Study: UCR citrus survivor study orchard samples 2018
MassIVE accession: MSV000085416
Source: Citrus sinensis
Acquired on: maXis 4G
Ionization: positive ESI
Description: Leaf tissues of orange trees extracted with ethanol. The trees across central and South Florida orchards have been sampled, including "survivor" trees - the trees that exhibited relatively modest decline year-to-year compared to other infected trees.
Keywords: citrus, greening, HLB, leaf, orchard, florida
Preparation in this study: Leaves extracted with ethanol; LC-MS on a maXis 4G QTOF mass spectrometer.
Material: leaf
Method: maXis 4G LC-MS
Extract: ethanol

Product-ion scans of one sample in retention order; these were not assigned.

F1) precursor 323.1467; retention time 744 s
{"ms2": [[229.0530, 15.2], [239.0685, 16.8], [241.0489, 28.8], [253.0825, 13.5], [255.0665, 13.1], [281.0801, 52.1], [297.1176, 15.5], [311.1206, 17.7], [321.2136, 12.8], [323.1463, 100.0]]}

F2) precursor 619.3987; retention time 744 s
{"ms2": [[179.1458, 23.5], [321.2400, 5.8], [377.3051, 100.0], [378.3116, 26.4], [379.3072, 5.0], [540.0139, 5.5], [615.5883, 7.1], [616.5798, 23.1], [617.4979, 6.3], [617.5813, 9.6]]}

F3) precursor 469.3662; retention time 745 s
{"ms2": [[181.0820, 5.2], [245.1968, 6.2], [269.1288, 6.0], [277.1411, 5.9], [340.1713, 5.3], [381.2028, 6.2], [467.1393, 6.8], [467.2267, 18.0], [467.2713, 10.3], [469.3665, 100.0]]}

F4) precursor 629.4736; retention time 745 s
{"ms2": [[153.0491, 9.1], [184.8888, 9.5], [209.0806, 8.4], [241.1590, 6.8], [267.0126, 7.5], [317.1987, 7.1], [403.1852, 8.6], [627.4728, 8.1], [627.5478, 10.8], [629.4775, 100.0]]}

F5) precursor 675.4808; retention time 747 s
{"ms2": [[209.0806, 4.9], [221.1144, 8.4], [363.2133, 44.7], [364.2131, 11.8], [419.2426, 21.4], [420.2344, 11.1], [552.4987, 7.7], [553.5071, 7.4], [673.5002, 8.9], [675.4847, 100.0]]}

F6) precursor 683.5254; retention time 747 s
{"ms2": [[121.1017, 13.2], [123.0396, 24.3], [123.0803, 21.0], [179.0724, 17.5], [211.0926, 21.0], [253.1512, 19.7], [331.2640, 57.1], [337.2573, 14.8], [681.2903, 14.3], [683.5174, 100.0]]}

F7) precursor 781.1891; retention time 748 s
{"ms2": [[199.0006, 5.3], [226.9500, 6.0], [267.0017, 7.1], [281.0549, 5.9], [293.1816, 5.3], [299.0590, 6.1], [337.2775, 5.1], [371.0954, 7.7], [779.3553, 6.1], [781.1877, 100.0]]}

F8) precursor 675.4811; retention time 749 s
{"ms2": [[123.0446, 25.1], [269.1380, 19.0], [277.1781, 20.8], [347.2550, 23.7], [349.1390, 44.1], [363.2097, 23.7], [552.5046, 40.9], [673.3266, 17.6], [673.5048, 29.8], [675.4882, 100.0]]}

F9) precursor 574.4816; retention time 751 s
{"ms2": [[81.0320, 12.8], [123.0402, 12.6], [125.0572, 17.9], [243.1718, 10.2], [311.1439, 11.2], [345.2416, 20.0], [349.1403, 14.6], [350.1445, 10.5], [571.4302, 10.4], [574.4847, 100.0]]}

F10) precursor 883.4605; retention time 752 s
{"ms2": [[198.9629, 5.5], [264.2665, 4.8], [323.1958, 6.3], [329.0323, 14.8], [335.2621, 6.0], [553.3965, 10.6], [605.2341, 45.4], [606.2457, 10.2], [879.4971, 4.5], [883.4578, 100.0]]}

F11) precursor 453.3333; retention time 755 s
{"ms2": [[123.0802, 4.0], [187.0361, 62.4], [188.0417, 4.1], [189.0395, 4.2], [195.0962, 3.9], [251.1295, 3.4], [267.1151, 4.3], [323.1469, 3.1], [451.2361, 5.9], [453.3336, 100.0]]}

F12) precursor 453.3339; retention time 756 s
{"ms2": [[137.0585, 3.3], [187.0368, 51.5], [188.0404, 6.5], [205.0462, 4.7], [224.0996, 2.4], [393.1887, 2.9], [451.1945, 1.8], [451.2384, 3.8], [451.3719, 1.8], [453.3348, 100.0]]}

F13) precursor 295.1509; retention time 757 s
{"ms2": [[123.0405, 12.5], [123.0721, 16.5], [185.0583, 12.9], [209.0950, 17.9], [213.0543, 20.1], [223.0903, 13.3], [237.1058, 45.2], [237.1502, 11.8], [252.0700, 13.6], [295.1541, 100.0]]}

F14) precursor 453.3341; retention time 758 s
{"ms2": [[116.0715, 1.4], [187.0362, 45.9], [188.0391, 5.2], [205.0452, 1.4], [221.1197, 1.6], [249.1074, 1.5], [371.4061, 1.3], [421.7426, 1.4], [451.1895, 1.9], [453.3344, 100.0]]}

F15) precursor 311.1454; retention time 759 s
{"ms2": [[123.0417, 44.3], [142.9003, 16.7], [163.0375, 18.6], [163.0677, 17.8], [179.0670, 17.8], [181.0861, 37.5], [237.1041, 18.9], [251.2345, 16.7], [309.1512, 22.4], [311.1425, 100.0]]}

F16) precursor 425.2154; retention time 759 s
{"ms2": [[149.0945, 26.0], [165.0900, 58.3], [205.0841, 24.5], [219.1359, 32.2], [237.1102, 94.5], [291.1332, 27.1], [293.1747, 33.7], [423.2380, 50.5], [423.2780, 33.3], [425.2139, 100.0]]}

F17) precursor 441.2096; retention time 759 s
{"ms2": [[121.0622, 30.1], [123.0415, 59.3], [137.0590, 33.7], [177.0874, 32.9], [179.0675, 26.4], [197.0744, 28.5], [237.1117, 28.5], [253.1079, 38.2], [439.1960, 35.0], [441.2092, 100.0]]}

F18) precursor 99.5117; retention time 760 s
{"ms2": [[78.9983, 58.1], [80.0489, 19.2], [88.0036, 100.0], [96.9902, 18.8], [97.0098, 93.6], [98.0048, 36.7]]}

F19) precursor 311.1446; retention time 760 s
{"ms2": [[124.0478, 20.0], [179.0700, 24.9], [193.0829, 29.8], [237.1098, 21.2], [241.0991, 34.7], [242.0555, 19.2], [257.0760, 40.4], [309.1372, 37.5], [309.1633, 21.2], [311.1448, 100.0]]}

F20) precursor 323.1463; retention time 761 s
{"ms2": [[199.0731, 22.7], [211.0747, 33.3], [239.0701, 53.5], [241.0452, 18.7], [242.0653, 17.4], [281.0795, 100.0], [284.2947, 17.9], [285.1100, 19.9], [297.1135, 28.3], [323.1449, 94.4]]}

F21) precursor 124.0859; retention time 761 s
{"ms2": [[83.0525, 6.1], [97.0667, 8.5], [115.9640, 15.2], [116.9695, 9.7], [124.0851, 100.0]]}

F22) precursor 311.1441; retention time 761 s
{"ms2": [[97.1021, 28.3], [123.0408, 26.3], [133.1044, 26.3], [181.0819, 38.8], [211.1282, 28.9], [237.1043, 100.0], [243.0625, 28.3], [292.9669, 26.3], [297.1215, 44.7], [309.1337, 84.8]]}

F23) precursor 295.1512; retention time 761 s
{"ms2": [[90.9766, 15.1], [111.0060, 14.8], [123.0384, 20.3], [179.0681, 24.4], [188.1232, 14.0], [235.1325, 18.1], [236.1387, 14.8], [237.1053, 42.1], [293.1681, 25.1], [295.1523, 100.0]]}

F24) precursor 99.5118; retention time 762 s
{"ms2": [[78.9993, 33.2], [79.0917, 9.1], [83.9966, 13.6], [88.0040, 100.0], [93.0006, 11.2], [97.0101, 97.3], [98.0025, 30.5]]}

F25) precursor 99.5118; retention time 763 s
{"ms2": [[78.9996, 9.3], [79.9953, 17.2], [82.0618, 11.8], [88.0061, 39.4], [96.9374, 11.5], [97.0096, 100.0], [98.0079, 87.5]]}

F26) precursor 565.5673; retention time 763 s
{"ms2": [[276.2684, 8.8], [281.2964, 20.2], [282.2804, 89.2], [283.2829, 16.1], [299.3036, 11.7], [309.3260, 18.4], [310.3100, 100.0], [311.3170, 15.0], [327.3299, 11.7], [565.5684, 72.9]]}

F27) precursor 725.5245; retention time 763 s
{"ms2": [[121.0989, 22.7], [597.4885, 47.4], [599.5010, 22.5], [600.5107, 16.2], [685.4410, 20.4], [707.5209, 27.6], [708.5236, 21.4], [722.4813, 45.2], [723.4858, 40.9], [725.5295, 100.0]]}

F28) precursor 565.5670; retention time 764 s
{"ms2": [[276.2687, 18.1], [281.2962, 16.1], [282.2797, 93.2], [283.2850, 21.8], [299.3048, 19.3], [309.3260, 21.8], [310.3105, 71.9], [311.3142, 21.1], [327.3394, 13.6], [565.5684, 100.0]]}

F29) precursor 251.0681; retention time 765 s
{"ms2": [[75.0711, 11.1], [98.9903, 16.8], [116.9728, 27.9], [133.1020, 12.4], [137.1299, 13.7], [150.0664, 16.8], [182.8936, 12.8], [195.0654, 16.4], [220.1137, 14.6], [251.0656, 100.0]]}

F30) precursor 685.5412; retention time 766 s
{"ms2": [[179.1418, 17.7], [223.0941, 11.8], [303.2652, 11.4], [325.1613, 10.3], [331.2628, 56.5], [332.2616, 19.1], [349.2750, 10.5], [365.1125, 8.8], [683.3537, 14.5], [685.5426, 100.0]]}

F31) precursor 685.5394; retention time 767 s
{"ms2": [[123.0807, 7.7], [177.1586, 7.0], [179.1433, 24.0], [181.0854, 6.0], [275.1999, 6.7], [303.2705, 8.0], [331.2632, 61.9], [332.2642, 15.4], [405.3009, 8.8], [685.5417, 100.0]]}

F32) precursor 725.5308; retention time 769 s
{"ms2": [[148.9967, 9.2], [371.2589, 16.6], [597.4830, 7.9], [599.5018, 10.5], [600.4960, 8.0], [707.5232, 34.1], [708.5245, 19.9], [709.5305, 6.7], [723.4849, 9.2], [725.5310, 100.0]]}

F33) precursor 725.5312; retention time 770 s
{"ms2": [[148.9928, 5.5], [371.2543, 7.4], [427.2808, 8.4], [597.4857, 9.7], [599.5057, 12.7], [685.4268, 5.9], [707.5215, 28.7], [708.5269, 12.7], [723.4831, 13.0], [725.5344, 100.0]]}

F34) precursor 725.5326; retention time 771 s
{"ms2": [[148.9980, 11.4], [371.2541, 11.9], [445.2951, 6.6], [597.4886, 20.4], [599.5069, 12.9], [707.5221, 25.4], [721.4753, 9.9], [722.4811, 12.4], [723.4920, 20.1], [725.5349, 100.0]]}

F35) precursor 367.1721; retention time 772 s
{"ms2": [[123.0424, 38.7], [137.0558, 54.3], [181.0842, 25.6], [193.0827, 27.0], [237.1102, 36.0], [261.1525, 18.7], [307.1543, 22.8], [365.1564, 30.1], [365.1936, 37.7], [367.1776, 100.0]]}

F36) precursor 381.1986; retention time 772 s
{"ms2": [[123.0388, 23.1], [137.0570, 15.4], [227.0737, 11.1], [257.0802, 13.0], [258.0880, 12.2], [272.1113, 12.2], [313.1426, 100.0], [314.1436, 21.2], [379.1731, 13.7], [379.2296, 12.8]]}

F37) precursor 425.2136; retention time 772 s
{"ms2": [[123.0403, 66.6], [180.0657, 30.6], [195.1018, 39.3], [229.0910, 32.2], [259.0722, 26.8], [259.1396, 28.4], [295.1543, 26.8], [405.3516, 26.8], [423.2026, 100.0], [423.2416, 34.4]]}

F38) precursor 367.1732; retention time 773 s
{"ms2": [[123.0416, 85.8], [124.0490, 45.7], [137.0567, 56.2], [179.0663, 49.4], [191.0662, 35.8], [210.1205, 31.5], [237.1123, 51.2], [307.1513, 33.3], [365.1631, 71.6], [365.1943, 100.0]]}

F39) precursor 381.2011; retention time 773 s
{"ms2": [[123.0398, 14.0], [215.0701, 14.7], [256.1066, 20.3], [257.0795, 27.7], [271.0938, 30.1], [313.1450, 100.0], [314.1521, 40.8], [315.1522, 17.0], [379.1706, 19.8], [379.2685, 19.3]]}

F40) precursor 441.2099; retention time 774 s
{"ms2": [[97.0603, 15.4], [165.0519, 20.3], [209.0769, 19.9], [251.1261, 19.2], [253.1052, 26.6], [312.1518, 16.8], [439.1553, 27.6], [439.1972, 27.6], [439.3423, 23.4], [441.2138, 100.0]]}

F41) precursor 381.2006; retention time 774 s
{"ms2": [[123.0407, 16.4], [125.0187, 15.8], [197.0768, 10.0], [203.0364, 9.4], [215.0348, 9.4], [257.0801, 36.7], [271.0974, 13.0], [313.1439, 100.0], [314.1481, 16.0], [379.1811, 13.4]]}

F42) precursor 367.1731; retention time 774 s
{"ms2": [[123.0425, 16.0], [179.0730, 25.3], [237.1106, 27.6], [277.1592, 13.1], [302.0809, 11.6], [305.1365, 16.3], [365.1342, 28.5], [365.2031, 14.8], [365.2537, 14.5], [367.1686, 100.0]]}

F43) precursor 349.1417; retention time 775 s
{"ms2": [[123.0433, 7.8], [221.1234, 3.6], [235.0905, 4.2], [235.1314, 3.5], [243.9247, 3.2], [291.1516, 4.6], [295.8624, 2.8], [347.1375, 2.9], [347.2556, 7.1], [349.1432, 100.0]]}

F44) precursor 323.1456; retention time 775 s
{"ms2": [[239.0668, 22.0], [241.0471, 25.5], [255.0660, 23.3], [281.0771, 40.4], [299.0882, 18.2], [321.1296, 12.7], [321.1680, 12.1], [321.2004, 13.7], [321.2389, 16.4], [323.1465, 100.0]]}

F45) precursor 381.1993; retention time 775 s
{"ms2": [[209.0794, 9.9], [223.1039, 9.8], [234.1181, 10.2], [243.1038, 9.8], [257.0775, 22.4], [271.0936, 17.4], [313.1424, 100.0], [314.1507, 10.2], [323.1400, 9.9], [379.1723, 17.7]]}

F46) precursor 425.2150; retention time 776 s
{"ms2": [[153.0571, 11.3], [179.0659, 15.3], [181.0833, 18.1], [197.0757, 18.1], [237.1095, 23.9], [295.0449, 12.1], [303.1610, 11.1], [363.1733, 12.6], [423.2029, 51.5], [425.2162, 100.0]]}

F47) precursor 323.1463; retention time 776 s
{"ms2": [[183.0779, 11.6], [239.0732, 11.2], [241.0470, 18.4], [271.0955, 16.6], [281.0758, 51.3], [282.0791, 8.7], [297.1051, 14.8], [305.1781, 11.0], [321.2022, 11.8], [323.1483, 100.0]]}

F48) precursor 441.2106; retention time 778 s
{"ms2": [[121.0615, 33.2], [123.0414, 85.8], [137.0582, 43.4], [177.0910, 40.0], [181.0908, 26.8], [209.1137, 38.5], [251.1243, 41.9], [439.1844, 37.5], [439.2290, 84.4], [441.2115, 100.0]]}

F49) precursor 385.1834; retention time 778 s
{"ms2": [[80.9478, 34.0], [123.0394, 34.3], [137.0529, 45.4], [197.0797, 38.4], [338.3352, 28.4], [339.3508, 28.1], [345.2347, 39.8], [383.1917, 69.7], [383.2248, 31.4], [385.1860, 100.0]]}

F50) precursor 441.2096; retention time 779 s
{"ms2": [[95.0891, 17.8], [123.0401, 35.3], [179.0680, 20.6], [195.0979, 17.8], [237.1131, 26.6], [293.1713, 20.3], [311.1395, 29.4], [439.1911, 31.8], [439.2303, 68.9], [441.2138, 100.0]]}

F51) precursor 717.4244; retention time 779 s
{"ms2": [[148.9962, 34.2], [193.0832, 31.1], [441.2161, 33.2], [497.2722, 83.2], [498.2757, 43.2], [573.4852, 43.7], [715.3731, 42.6], [715.5607, 45.3], [715.6359, 43.2], [717.4268, 100.0]]}

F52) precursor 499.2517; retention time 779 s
{"ms2": [[80.9487, 22.5], [123.0451, 14.6], [137.0557, 19.0], [179.0687, 15.2], [237.1095, 22.9], [279.1220, 14.3], [384.8544, 18.1], [497.2347, 30.8], [497.2681, 47.9], [499.2557, 100.0]]}

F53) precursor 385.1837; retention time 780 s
{"ms2": [[177.0889, 26.3], [181.0776, 25.8], [197.0796, 31.3], [237.1118, 44.2], [255.1177, 42.8], [331.0857, 24.0], [383.1266, 25.8], [383.1650, 100.0], [383.2003, 48.9], [385.1839, 95.4]]}

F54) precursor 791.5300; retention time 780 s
{"ms2": [[303.2696, 7.7], [331.2632, 11.4], [332.2614, 7.9], [335.1851, 7.2], [387.2941, 7.3], [535.2892, 15.0], [615.4937, 10.1], [789.5203, 8.2], [789.5466, 10.0], [791.5252, 100.0]]}

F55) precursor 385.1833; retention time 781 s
{"ms2": [[123.0390, 25.4], [137.0556, 67.1], [164.0805, 26.8], [165.0500, 24.7], [255.1210, 67.5], [311.1434, 23.0], [315.1491, 24.4], [327.1583, 20.7], [383.1734, 64.1], [385.1869, 100.0]]}

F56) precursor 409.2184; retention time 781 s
{"ms2": [[123.0407, 23.2], [165.0885, 22.2], [183.0744, 18.3], [209.0797, 19.7], [223.0916, 24.6], [283.2917, 17.2], [407.1631, 34.5], [407.2025, 37.3], [407.2584, 32.7], [409.2148, 100.0]]}

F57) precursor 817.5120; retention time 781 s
{"ms2": [[353.2614, 9.7], [354.2621, 9.3], [591.4941, 34.8], [592.5062, 18.1], [655.5513, 9.4], [814.5512, 15.1], [815.4185, 11.7], [815.5184, 14.7], [815.6058, 9.1], [817.5173, 100.0]]}

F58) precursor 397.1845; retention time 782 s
{"ms2": [[137.0556, 50.0], [181.0858, 59.3], [193.0840, 92.3], [197.0794, 46.6], [209.0809, 50.8], [223.0956, 71.2], [324.2068, 42.4], [395.1692, 65.3], [395.2491, 100.0], [395.3674, 46.6]]}

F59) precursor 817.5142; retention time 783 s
{"ms2": [[239.0956, 9.0], [355.0763, 13.8], [591.4984, 48.7], [592.5018, 14.4], [655.5549, 7.5], [682.0752, 9.2], [814.5008, 8.2], [815.5125, 30.0], [815.6309, 11.9], [817.5172, 100.0]]}

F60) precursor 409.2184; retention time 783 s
{"ms2": [[90.9772, 18.6], [123.0424, 14.0], [137.0586, 25.5], [211.0970, 15.5], [321.1600, 20.8], [323.1742, 16.8], [407.1692, 55.6], [407.2065, 28.6], [407.2513, 23.0], [409.2213, 100.0]]}

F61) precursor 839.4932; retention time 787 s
{"ms2": [[270.9870, 20.0], [293.1352, 7.7], [329.0249, 10.3], [539.2820, 6.7], [583.2504, 38.8], [584.2445, 11.3], [617.5127, 25.3], [837.4747, 14.9], [837.5767, 7.4], [839.4976, 100.0]]}

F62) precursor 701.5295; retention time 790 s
{"ms2": [[108.0637, 17.5], [138.0535, 18.2], [573.4887, 88.9], [574.4917, 22.2], [575.5186, 34.0], [576.5176, 23.9], [683.5280, 22.7], [684.5226, 34.2], [699.5754, 33.5], [701.5393, 100.0]]}

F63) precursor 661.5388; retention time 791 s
{"ms2": [[123.0787, 11.2], [179.1423, 27.9], [197.0782, 17.7], [313.2677, 13.1], [331.2646, 62.3], [332.2678, 30.2], [495.2676, 18.8], [607.3900, 16.2], [659.5327, 12.1], [661.5438, 100.0]]}

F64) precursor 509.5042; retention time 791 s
{"ms2": [[226.2139, 12.0], [254.2494, 100.0], [265.0809, 15.3], [281.0734, 26.0], [281.2915, 25.1], [282.2776, 66.3], [283.2733, 18.4], [299.3072, 14.6], [507.2526, 12.4], [509.5074, 80.1]]}

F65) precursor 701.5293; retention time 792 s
{"ms2": [[195.0983, 6.5], [371.2614, 9.5], [573.4845, 30.3], [575.4980, 14.2], [577.5171, 9.9], [683.5329, 13.8], [684.5296, 8.0], [699.3483, 10.4], [699.6390, 6.4], [701.5300, 100.0]]}

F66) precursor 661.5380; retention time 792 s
{"ms2": [[111.0765, 5.6], [123.0401, 8.7], [179.1427, 11.7], [181.0887, 6.8], [281.1284, 6.0], [331.2631, 40.6], [332.2642, 18.9], [659.5278, 8.6], [659.5819, 6.0], [661.5431, 100.0]]}

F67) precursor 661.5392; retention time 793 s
{"ms2": [[123.0792, 4.9], [179.1429, 14.7], [331.2641, 37.1], [332.2662, 10.8], [405.2950, 6.1], [423.3106, 4.4], [659.3289, 5.2], [659.4741, 4.0], [659.5436, 8.2], [661.5447, 100.0]]}

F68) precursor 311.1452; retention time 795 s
{"ms2": [[85.0975, 12.4], [95.0430, 13.4], [123.0432, 26.4], [125.0216, 16.0], [181.0806, 16.3], [193.0810, 21.2], [197.0784, 13.7], [309.1292, 65.8], [309.1683, 63.9], [311.1418, 100.0]]}

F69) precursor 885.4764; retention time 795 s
{"ms2": [[136.0473, 11.5], [218.0714, 12.3], [313.3143, 12.6], [425.1978, 13.9], [539.2852, 13.6], [607.2430, 61.5], [880.5883, 11.5], [881.5986, 12.8], [883.3083, 14.2], [885.4701, 100.0]]}

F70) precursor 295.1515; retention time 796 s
{"ms2": [[115.9644, 12.2], [123.0407, 37.3], [179.0686, 16.1], [181.0819, 22.5], [195.1050, 25.1], [207.1629, 10.9], [239.0833, 11.3], [293.1099, 12.2], [293.1393, 19.0], [295.1540, 100.0]]}

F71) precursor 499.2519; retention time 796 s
{"ms2": [[116.0755, 23.8], [123.0400, 28.5], [180.1174, 21.5], [181.0847, 62.2], [237.1075, 48.6], [439.2160, 22.0], [473.9742, 20.6], [491.8118, 26.2], [497.2447, 100.0], [499.2465, 58.0]]}

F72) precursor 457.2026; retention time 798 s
{"ms2": [[123.0438, 58.5], [132.0947, 42.2], [137.0581, 60.0], [221.1159, 38.5], [229.0851, 50.4], [229.1102, 37.8], [255.1200, 71.1], [325.1530, 40.7], [455.2524, 64.5], [457.2042, 100.0]]}

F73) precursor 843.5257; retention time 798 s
{"ms2": [[123.0424, 18.7], [229.0956, 16.4], [353.2702, 19.3], [583.2534, 18.7], [617.5107, 89.1], [618.5206, 36.8], [839.4851, 27.9], [840.5013, 25.0], [841.4938, 37.9], [843.5214, 100.0]]}

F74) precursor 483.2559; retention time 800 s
{"ms2": [[123.0423, 35.4], [137.0584, 26.8], [158.9642, 15.3], [169.0452, 17.6], [197.0829, 24.8], [209.0779, 18.7], [211.0952, 17.0], [480.2355, 15.3], [481.2461, 100.0], [481.3334, 17.3]]}

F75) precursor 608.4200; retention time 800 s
{"ms2": [[123.0405, 3.8], [277.1615, 1.9], [281.0797, 1.9], [310.3120, 1.9], [349.1440, 8.0], [605.3011, 2.5], [605.3934, 2.4], [606.2787, 2.2], [606.4001, 1.9], [608.4212, 100.0]]}

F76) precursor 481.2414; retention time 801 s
{"ms2": [[123.0430, 37.0], [137.0569, 21.7], [177.0922, 26.8], [195.0951, 27.2], [237.1083, 22.8], [251.0664, 55.1], [327.3511, 19.9], [479.2864, 37.0], [479.3309, 19.9], [481.2469, 100.0]]}

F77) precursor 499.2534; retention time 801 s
{"ms2": [[137.0568, 38.7], [209.0752, 20.7], [221.1146, 31.7], [235.1265, 19.6], [253.1414, 23.2], [259.0973, 23.2], [496.3005, 21.8], [497.2074, 24.7], [497.2800, 62.7], [499.2471, 100.0]]}

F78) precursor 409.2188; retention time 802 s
{"ms2": [[109.0665, 20.3], [123.0407, 33.0], [177.0838, 18.4], [223.0909, 22.3], [249.1468, 16.5], [277.1424, 19.5], [349.1591, 17.0], [407.2041, 23.1], [407.2408, 47.5], [409.2207, 100.0]]}

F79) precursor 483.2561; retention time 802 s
{"ms2": [[121.0609, 44.7], [123.0398, 74.4], [181.0860, 62.5], [223.0938, 46.4], [235.1314, 39.3], [255.1005, 36.9], [293.1742, 42.3], [295.1529, 75.0], [481.1854, 49.4], [481.2587, 100.0]]}

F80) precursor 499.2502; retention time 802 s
{"ms2": [[123.0396, 30.3], [195.0978, 33.7], [221.1200, 20.6], [255.1220, 20.6], [259.0974, 32.2], [295.1524, 24.3], [371.1702, 28.8], [497.2395, 100.0], [497.2776, 56.2], [499.2499, 66.7]]}

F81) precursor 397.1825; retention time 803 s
{"ms2": [[123.0400, 23.1], [193.0809, 29.7], [195.1035, 21.4], [209.0758, 29.7], [237.1115, 41.7], [339.1401, 21.0], [395.1121, 22.4], [395.1706, 71.0], [395.2031, 60.4], [397.1856, 100.0]]}

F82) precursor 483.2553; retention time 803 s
{"ms2": [[123.0391, 19.2], [125.0237, 17.7], [181.0788, 17.7], [196.0640, 18.4], [237.1094, 36.8], [239.0512, 17.3], [251.1295, 21.4], [291.1532, 20.3], [394.2794, 18.0], [481.2424, 100.0]]}

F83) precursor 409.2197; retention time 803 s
{"ms2": [[118.0887, 12.6], [131.0020, 13.4], [163.0766, 16.2], [179.0707, 16.2], [293.1353, 15.2], [349.1996, 20.8], [351.1781, 14.1], [407.2071, 57.1], [407.2399, 39.6], [409.2152, 100.0]]}

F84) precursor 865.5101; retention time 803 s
{"ms2": [[109.0701, 8.9], [261.1427, 14.9], [329.0261, 22.9], [583.2443, 12.8], [609.2651, 13.4], [637.4820, 9.5], [638.4880, 9.2], [863.5289, 12.9], [863.6208, 10.7], [865.5112, 100.0]]}

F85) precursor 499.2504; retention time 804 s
{"ms2": [[123.0415, 51.4], [221.1168, 30.9], [237.1101, 63.3], [241.0685, 26.2], [253.1127, 30.1], [259.1007, 34.4], [367.1702, 29.3], [497.2684, 81.8], [497.4951, 22.0], [499.2471, 100.0]]}

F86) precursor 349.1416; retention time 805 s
{"ms2": [[249.1147, 5.2], [278.9231, 6.9], [289.1435, 6.3], [291.1227, 5.4], [291.1541, 12.1], [293.1331, 5.8], [347.1169, 7.3], [347.1534, 5.7], [347.1821, 7.3], [349.1455, 100.0]]}

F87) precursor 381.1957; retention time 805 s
{"ms2": [[137.0557, 24.4], [207.0979, 23.2], [209.0791, 21.9], [215.0337, 25.0], [249.1078, 18.2], [253.1039, 18.5], [271.0871, 36.7], [313.1424, 100.0], [314.1443, 51.2], [379.1718, 54.6]]}

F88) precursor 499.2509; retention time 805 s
{"ms2": [[123.0402, 30.7], [195.0932, 23.0], [209.0824, 33.4], [237.1116, 28.2], [267.1212, 23.3], [309.1714, 24.4], [496.2392, 23.7], [497.2423, 79.1], [497.2631, 100.0], [499.2518, 82.6]]}

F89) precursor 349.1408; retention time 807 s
{"ms2": [[123.0447, 4.1], [163.0711, 2.9], [179.0695, 4.5], [291.1682, 2.9], [291.1977, 2.9], [293.1331, 8.6], [347.1729, 5.4], [347.2216, 6.6], [347.2573, 3.4], [349.1427, 100.0]]}

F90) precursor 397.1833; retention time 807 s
{"ms2": [[179.0685, 25.1], [179.1028, 24.7], [209.0783, 100.0], [223.0935, 25.9], [237.1115, 23.9], [307.1818, 22.0], [337.1970, 22.4], [395.1628, 22.8], [395.2052, 66.8], [397.1866, 90.7]]}

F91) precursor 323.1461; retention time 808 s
{"ms2": [[150.0688, 6.3], [217.0517, 6.1], [239.0720, 7.0], [241.0418, 8.8], [281.0783, 41.6], [282.0784, 8.6], [297.1082, 9.0], [300.0913, 7.9], [321.2369, 10.0], [323.1467, 100.0]]}

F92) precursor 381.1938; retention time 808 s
{"ms2": [[137.0575, 14.8], [209.0807, 13.4], [229.0844, 13.4], [257.0764, 24.0], [271.0963, 12.3], [309.1321, 11.2], [313.1471, 89.4], [379.1720, 17.6], [379.1992, 20.5], [381.1898, 100.0]]}

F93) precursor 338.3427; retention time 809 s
{"ms2": [[83.0868, 25.3], [111.0793, 24.4], [177.0877, 22.0], [198.1859, 16.9], [253.1053, 19.0], [263.1616, 13.5], [278.1455, 13.9], [317.1643, 13.5], [321.3177, 26.2], [338.3430, 100.0]]}

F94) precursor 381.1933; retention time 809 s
{"ms2": [[121.0605, 14.2], [137.0591, 18.3], [177.0889, 13.6], [181.0783, 19.7], [215.0341, 14.2], [257.0814, 45.2], [271.0945, 24.9], [313.1415, 100.0], [379.1742, 26.0], [381.1900, 72.4]]}

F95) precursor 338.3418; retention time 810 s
{"ms2": [[97.0998, 42.5], [100.0727, 14.3], [123.1117, 27.9], [125.0205, 14.3], [125.1346, 16.9], [137.0551, 14.9], [149.1322, 28.2], [321.3164, 46.8], [333.8638, 16.9], [338.3434, 100.0]]}

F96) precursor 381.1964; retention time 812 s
{"ms2": [[123.0421, 27.9], [193.0819, 12.2], [257.0817, 17.8], [265.1066, 12.5], [271.0963, 11.1], [313.1452, 100.0], [314.1500, 18.0], [379.1765, 21.9], [379.2365, 15.5], [381.1911, 58.3]]}

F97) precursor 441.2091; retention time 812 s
{"ms2": [[123.0406, 68.6], [137.0592, 40.2], [181.0803, 38.3], [193.0815, 34.9], [237.1125, 54.8], [255.1175, 29.5], [439.1990, 97.3], [439.2348, 66.3], [439.2722, 26.0], [441.2094, 100.0]]}

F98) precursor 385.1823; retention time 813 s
{"ms2": [[123.0448, 43.5], [137.0606, 39.7], [183.0636, 32.2], [193.0862, 36.0], [237.1121, 33.0], [253.1056, 49.4], [255.1214, 37.8], [311.1502, 31.5], [383.1661, 69.7], [385.1790, 100.0]]}

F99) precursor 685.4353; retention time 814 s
{"ms2": [[123.0431, 24.8], [137.0549, 18.1], [197.0756, 14.0], [331.2587, 12.3], [401.1732, 14.2], [559.4569, 15.9], [683.3582, 16.2], [683.5344, 11.9], [683.6298, 16.2], [685.4374, 100.0]]}

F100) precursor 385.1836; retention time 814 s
{"ms2": [[123.0425, 53.1], [137.0569, 73.3], [183.0595, 21.4], [197.0792, 27.7], [255.1195, 83.9], [271.1034, 25.7], [327.1520, 20.9], [383.1681, 74.1], [383.1955, 77.3], [385.1812, 100.0]]}
